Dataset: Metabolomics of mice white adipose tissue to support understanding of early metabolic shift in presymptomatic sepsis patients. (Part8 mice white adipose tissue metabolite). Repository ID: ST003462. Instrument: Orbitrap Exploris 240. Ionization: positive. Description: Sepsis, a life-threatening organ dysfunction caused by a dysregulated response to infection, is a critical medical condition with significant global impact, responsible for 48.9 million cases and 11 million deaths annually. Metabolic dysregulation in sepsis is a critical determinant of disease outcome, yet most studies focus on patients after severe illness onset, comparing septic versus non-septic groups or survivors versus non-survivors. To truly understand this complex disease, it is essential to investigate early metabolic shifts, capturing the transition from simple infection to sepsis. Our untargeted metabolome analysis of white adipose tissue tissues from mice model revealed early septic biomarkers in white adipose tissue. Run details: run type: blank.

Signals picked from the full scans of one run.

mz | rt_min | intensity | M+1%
103.050 | 12.50 | 6.9e4 | -
168.102 | 12.50 | 6.3e4 | -
175.036 | 12.50 | 6.2e4 | -
496.421 | 12.50 | 5.5e4 | -
440.268 | 12.50 | 5.4e4 | -
230.890 | 12.51 | 6.3e4 | -
119.086 | 12.53 | 7.9e4 | -
323.916 | 12.53 | 7.6e4 | -
331.889 | 12.53 | 6.9e4 | -
152.969 | 12.53 | 6.1e4 | -
804.490 | 12.53 | 5.9e4 | -
155.047 | 12.53 | 5.2e4 | -
510.400 | 12.54 | 1.7e5 | -
538.539 | 12.54 | 7.3e4 | -
601.375 | 12.54 | 7.2e4 | -
365.303 | 12.54 | 6.3e4 | -
207.159 | 12.55 | 6.6e4 | -
513.917 | 12.55 | 5.7e4 | -
136.990 | 12.56 | 8.9e4 | -
230.183 | 12.56 | 8.1e4 | -
471.796 | 12.56 | 7.8e4 | -
313.310 | 12.56 | 7.4e4 | -
211.094 | 12.56 | 4.6e4 | -
760.580 | 12.57 | 1.1e5 | -
489.314 | 12.57 | 7.3e4 | -
244.227 | 12.57 | 6.9e4 | -
185.154 | 12.57 | 6.7e4 | -
233.175 | 12.57 | 6.2e4 | -
402.358 | 12.57 | 5.8e4 | -
511.404 | 12.57 | 5.5e4 | -
135.969 | 12.57 | 4.8e4 | -
103.075 | 12.58 | 6.6e4 | -
142.123 | 12.58 | 6.4e4 | -
380.301 | 12.58 | 6.4e4 | -
521.829 | 12.58 | 5.8e4 | -
67.054 | 12.58 | 5.5e4 | -
114.055 | 12.58 | 5.1e4 | -
744.454 | 12.58 | 4.7e4 | -
347.125 | 12.59 | 6.7e4 | -
196.126 | 12.59 | 6.4e4 | -
246.178 | 12.59 | 6.3e4 | -
104.071 | 12.59 | 5.6e4 | -
281.174 | 12.59 | 4.7e4 | -
200.164 | 12.60 | 8.1e4 | -
225.185 | 12.60 | 6.9e4 | -
431.777 | 12.60 | 6.5e4 | -
716.552 | 12.61 | 1.4e5 | 48
168.102 | 12.61 | 7.9e4 | -
199.133 | 12.61 | 6.2e4 | -
218.212 | 12.61 | 5.9e4 | -
522.753 | 12.61 | 5.6e4 | -
469.329 | 12.62 | 6.4e4 | -
125.032 | 12.62 | 6.0e4 | -
647.559 | 12.62 | 5.9e4 | -
521.773 | 12.62 | 5.7e4 | -
257.267 | 12.62 | 4.9e4 | -
287.269 | 12.64 | 6.4e4 | -
121.954 | 12.64 | 6.2e4 | -
257.248 | 12.64 | 5.6e4 | -
115.039 | 12.65 | 1.6e5 | -
546.488 | 12.65 | 6.8e4 | -
716.436 | 12.65 | 6.2e4 | -
672.411 | 12.65 | 5.2e4 | -
672.526 | 12.66 | 2.2e5 | 46
518.812 | 12.66 | 6.4e4 | -
700.261 | 12.66 | 6.3e4 | -
270.279 | 12.66 | 5.2e4 | -
213.112 | 12.66 | 4.7e4 | -
380.337 | 12.67 | 7.3e4 | -
326.147 | 12.67 | 7.2e4 | -
154.123 | 12.67 | 7.1e4 | -
514.789 | 12.67 | 7.0e4 | -
343.296 | 12.67 | 6.9e4 | -
73.969 | 12.67 | 6.4e4 | -
608.386 | 12.67 | 6.2e4 | -
129.091 | 12.67 | 5.6e4 | -
87.079 | 12.68 | 4.3e5 | -
106.086 | 12.68 | 6.5e4 | -
422.348 | 12.68 | 6.5e4 | -
237.221 | 12.68 | 5.9e4 | -
246.178 | 12.68 | 5.5e4 | -
511.328 | 12.69 | 6.7e4 | -
282.204 | 12.69 | 5.6e4 | -
609.380 | 12.70 | 1.0e5 | -
491.309 | 12.70 | 9.9e4 | -
269.211 | 12.70 | 8.2e4 | -
532.710 | 12.70 | 7.1e4 | -
152.969 | 12.70 | 6.5e4 | -
422.311 | 12.70 | 6.0e4 | -
454.767 | 12.70 | 5.2e4 | -
267.268 | 12.71 | 7.1e4 | -
352.160 | 12.71 | 5.3e4 | -
177.956 | 12.72 | 7.7e4 | -
595.372 | 12.72 | 7.6e4 | -
287.269 | 12.72 | 5.6e4 | -
142.123 | 12.72 | 5.6e4 | -
628.499 | 12.73 | 3.0e5 | 44
609.881 | 12.73 | 7.8e4 | -
297.242 | 12.73 | 7.1e4 | -
760.463 | 12.73 | 7.1e4 | -
313.310 | 12.73 | 6.6e4 | -
361.222 | 12.74 | 6.9e4 | -
587.868 | 12.74 | 6.9e4 | -
489.314 | 12.74 | 6.4e4 | -
150.112 | 12.76 | 6.4e4 | -
397.272 | 12.76 | 5.6e4 | -
584.473 | 12.77 | 3.7e5 | 36
88.022 | 12.77 | 7.8e4 | -
278.246 | 12.77 | 5.8e4 | -
337.932 | 12.78 | 6.3e4 | -
481.890 | 12.78 | 5.5e4 | -
203.107 | 12.78 | 5.1e4 | -
125.032 | 12.79 | 7.2e4 | -
93.070 | 12.79 | 5.9e4 | -
209.138 | 12.79 | 5.9e4 | -
302.305 | 12.79 | 5.6e4 | -
241.143 | 12.79 | 5.2e4 | -
285.221 | 12.80 | 1.0e5 | -
656.401 | 12.80 | 6.7e4 | -
155.118 | 12.80 | 5.6e4 | -
111.080 | 12.81 | 7.6e4 | -
308.279 | 12.81 | 6.2e4 | -
133.959 | 12.81 | 6.0e4 | -
229.143 | 12.81 | 5.8e4 | -
202.144 | 12.81 | 4.7e4 | -
540.447 | 12.82 | 4.2e5 | 34
691.350 | 12.82 | 6.7e4 | -
148.977 | 12.82 | 5.5e4 | -
700.427 | 12.82 | 5.2e4 | -
184.133 | 12.82 | 5.2e4 | -
579.362 | 12.83 | 8.5e4 | -
268.227 | 12.83 | 6.7e4 | -
119.086 | 12.83 | 6.1e4 | -
352.306 | 12.83 | 5.9e4 | -
106.086 | 12.83 | 5.3e4 | -
804.490 | 12.84 | 7.4e4 | -
168.102 | 12.84 | 6.5e4 | -
300.290 | 12.84 | 6.4e4 | -
319.284 | 12.84 | 6.1e4 | -
158.118 | 12.84 | 5.5e4 | -
213.160 | 12.86 | 6.8e4 | -
538.539 | 12.86 | 6.2e4 | -
632.277 | 12.86 | 6.1e4 | -
175.036 | 12.86 | 5.3e4 | -
625.588 | 12.87 | 6.5e4 | -
213.112 | 12.87 | 4.6e4 | -
496.421 | 12.88 | 3.6e5 | 32
143.107 | 12.88 | 6.4e4 | -
445.120 | 12.89 | 7.2e4 | -
200.165 | 12.89 | 5.5e4 | -
207.138 | 12.89 | 5.3e4 | -
130.123 | 12.89 | 4.9e4 | -
103.075 | 12.90 | 9.3e4 | -
230.890 | 12.90 | 7.5e4 | -
287.269 | 12.90 | 7.4e4 | -
288.290 | 12.90 | 5.4e4 | -
75.100 | 12.90 | 4.8e4 | -
716.552 | 12.91 | 9.4e4 | -
631.392 | 12.91 | 8.7e4 | -
481.817 | 12.91 | 8.2e4 | -
215.126 | 12.91 | 7.5e4 | -
197.117 | 12.91 | 7.0e4 | -
304.261 | 12.92 | 2.8e5 | 20
192.008 | 12.92 | 7.0e4 | -
243.195 | 12.92 | 6.8e4 | -
670.233 | 12.92 | 4.6e4 | -
452.395 | 12.93 | 2.9e5 | 35
230.183 | 12.93 | 7.2e4 | -
297.242 | 12.93 | 6.4e4 | -
142.123 | 12.93 | 6.1e4 | -
614.484 | 12.93 | 5.8e4 | -
196.126 | 12.93 | 5.8e4 | -
111.044 | 12.93 | 5.3e4 | -
672.526 | 12.94 | 1.2e5 | -
719.702 | 12.94 | 8.9e4 | -
190.988 | 12.94 | 8.5e4 | -
422.311 | 12.94 | 7.5e4 | -
503.799 | 12.94 | 7.3e4 | -
691.350 | 12.94 | 6.8e4 | -
481.890 | 12.94 | 6.7e4 | -
315.253 | 12.94 | 6.6e4 | -
402.358 | 12.94 | 6.2e4 | -
522.753 | 12.94 | 5.2e4 | -
246.178 | 12.94 | 5.2e4 | -
446.802 | 12.95 | 7.5e4 | -
653.407 | 12.95 | 7.4e4 | -
206.988 | 12.95 | 7.4e4 | -
408.368 | 12.96 | 1.3e5 | -
431.777 | 12.96 | 7.5e4 | -
609.881 | 12.96 | 7.1e4 | -
318.264 | 12.96 | 6.8e4 | -
700.260 | 12.96 | 6.1e4 | -
119.085 | 12.96 | 5.8e4 | -
470.812 | 12.98 | 7.0e4 | -
267.268 | 12.98 | 6.9e4 | -
129.048 | 12.98 | 6.2e4 | -
454.767 | 12.98 | 5.8e4 | -
184.133 | 12.99 | 8.1e4 | -
397.271 | 12.99 | 5.7e4 | -
177.112 | 12.99 | 5.6e4 | -
